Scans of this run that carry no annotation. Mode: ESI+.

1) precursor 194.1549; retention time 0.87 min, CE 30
98.060 | 0.01
135.044 | 0.06
194.155 | 1.00

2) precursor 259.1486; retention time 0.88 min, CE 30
132.089 | 0.52
158.841 | 0.51
201.068 | 1.00

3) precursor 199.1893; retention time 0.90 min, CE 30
74.097 | 0.01
197.085 | 0.01
199.189 | 1.00

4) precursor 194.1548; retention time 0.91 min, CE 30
98.060 | 0.01
135.045 | 0.07
194.155 | 1.00

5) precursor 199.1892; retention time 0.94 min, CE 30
74.097 | 0.01
100.076 | 0.01
199.189 | 1.00

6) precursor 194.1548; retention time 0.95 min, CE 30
135.045 | 0.06
194.155 | 1.00

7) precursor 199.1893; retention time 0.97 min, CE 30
74.097 | 0.01
199.189 | 1.00

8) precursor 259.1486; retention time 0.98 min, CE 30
75.010 | 0.71
83.481 | 0.64
94.946 | 0.62
141.347 | 0.75
202.320 | 1.00

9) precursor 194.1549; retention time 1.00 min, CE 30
98.060 | 0.01
135.044 | 0.06
194.155 | 1.00

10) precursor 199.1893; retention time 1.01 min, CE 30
74.097 | 0.01
199.189 | 1.00

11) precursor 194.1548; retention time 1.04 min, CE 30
98.060 | 0.01
104.070 | 0.01
135.045 | 0.06
194.155 | 1.00

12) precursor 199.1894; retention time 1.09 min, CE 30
74.097 | 0.01
100.076 | 0.01
199.189 | 1.00

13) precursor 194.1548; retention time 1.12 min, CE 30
98.060 | 0.01
135.045 | 0.06
194.155 | 1.00

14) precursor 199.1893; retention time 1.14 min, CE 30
74.097 | 0.01
199.189 | 1.00

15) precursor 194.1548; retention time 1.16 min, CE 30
98.060 | 0.01
135.044 | 0.06
194.155 | 1.00

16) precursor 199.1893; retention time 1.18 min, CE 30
74.097 | 0.01
199.189 | 1.00

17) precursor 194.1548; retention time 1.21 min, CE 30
98.060 | 0.01
135.044 | 0.06
194.155 | 1.00

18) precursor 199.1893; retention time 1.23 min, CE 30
74.097 | 0.01
83.086 | 0.01
199.189 | 1.00

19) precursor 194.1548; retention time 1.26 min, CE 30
98.060 | 0.01
135.045 | 0.06
194.155 | 1.00

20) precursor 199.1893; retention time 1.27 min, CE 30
74.097 | 0.01
196.922 | 0.01
199.189 | 1.00

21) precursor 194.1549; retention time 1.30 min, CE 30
98.061 | 0.01
135.044 | 0.06
194.155 | 1.00

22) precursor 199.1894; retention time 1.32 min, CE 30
74.097 | 0.01
199.189 | 1.00

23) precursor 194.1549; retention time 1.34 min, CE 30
98.060 | 0.01
135.045 | 0.06
194.155 | 1.00

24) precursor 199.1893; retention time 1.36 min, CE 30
74.097 | 0.01
199.189 | 1.00

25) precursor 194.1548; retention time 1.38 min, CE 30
98.060 | 0.01
135.045 | 0.06
194.155 | 1.00

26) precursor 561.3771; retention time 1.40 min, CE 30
196.888 | 1.00
259.081 | 0.24
262.203 | 0.14
434.982 | 0.15

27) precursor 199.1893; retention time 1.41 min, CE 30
74.097 | 0.01
196.776 | 0.01
199.190 | 1.00

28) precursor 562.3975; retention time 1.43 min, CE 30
95.934 | 0.18
149.133 | 0.24
196.920 | 1.00
241.124 | 0.17
245.228 | 0.43
263.237 | 0.68
304.195 | 0.18
337.276 | 0.73
487.732 | 0.21

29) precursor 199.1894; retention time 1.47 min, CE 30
74.097 | 0.01
100.076 | 0.01
199.189 | 1.00

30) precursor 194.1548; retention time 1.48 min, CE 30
98.060 | 0.01
135.045 | 0.05
194.155 | 1.00

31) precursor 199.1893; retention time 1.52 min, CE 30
74.097 | 0.01
199.189 | 1.00

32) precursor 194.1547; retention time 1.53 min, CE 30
98.060 | 0.01
135.044 | 0.06
194.155 | 1.00

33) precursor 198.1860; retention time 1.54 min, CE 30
83.086 | 0.01
97.102 | 0.01
198.186 | 1.00

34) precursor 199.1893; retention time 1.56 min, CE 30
74.097 | 0.01
199.189 | 1.00

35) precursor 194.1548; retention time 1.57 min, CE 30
98.060 | 0.01
135.045 | 0.06
194.155 | 1.00

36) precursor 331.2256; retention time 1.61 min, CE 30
331.226 | 1.00

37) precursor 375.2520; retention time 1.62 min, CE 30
249.111 | 0.01
375.252 | 1.00

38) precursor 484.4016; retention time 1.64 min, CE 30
71.086 | 0.02
88.112 | 1.00

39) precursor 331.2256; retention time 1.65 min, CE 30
331.226 | 1.00

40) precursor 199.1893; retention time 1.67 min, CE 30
74.096 | 0.01
199.189 | 1.00

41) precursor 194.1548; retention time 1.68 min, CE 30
98.060 | 0.01
135.045 | 0.05
194.155 | 1.00

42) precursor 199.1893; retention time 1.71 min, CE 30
74.097 | 0.01
199.189 | 1.00

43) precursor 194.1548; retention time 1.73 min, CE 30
98.060 | 0.01
135.045 | 0.06
194.155 | 1.00

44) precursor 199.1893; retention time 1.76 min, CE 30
74.097 | 0.01
199.189 | 1.00

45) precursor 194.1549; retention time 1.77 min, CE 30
98.060 | 0.01
135.044 | 0.05
194.155 | 1.00

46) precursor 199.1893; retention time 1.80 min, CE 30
74.097 | 0.01
83.086 | 0.01
100.076 | 0.01
199.189 | 1.00

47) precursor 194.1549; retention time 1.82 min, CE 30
98.060 | 0.01
135.045 | 0.06
194.155 | 1.00

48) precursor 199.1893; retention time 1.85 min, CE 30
74.097 | 0.01
197.572 | 0.01
199.189 | 1.00

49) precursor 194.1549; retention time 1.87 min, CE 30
98.060 | 0.01
135.045 | 0.06
194.155 | 1.00

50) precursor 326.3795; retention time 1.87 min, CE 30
186.223 | 0.04
326.379 | 1.00

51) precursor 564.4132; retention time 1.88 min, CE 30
70.075 | 0.22
71.146 | 0.24
87.688 | 0.22
175.559 | 0.23
202.573 | 0.34
265.254 | 1.00
339.290 | 0.35
353.566 | 0.22

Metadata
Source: Homo sapiens
Mass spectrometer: Thermo Q Exactive Plus Orbitrap
Time: time point 11
Material: jejunum lumen supernatant
Method: CSH, positive mode
This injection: factor: Time point 11
Study: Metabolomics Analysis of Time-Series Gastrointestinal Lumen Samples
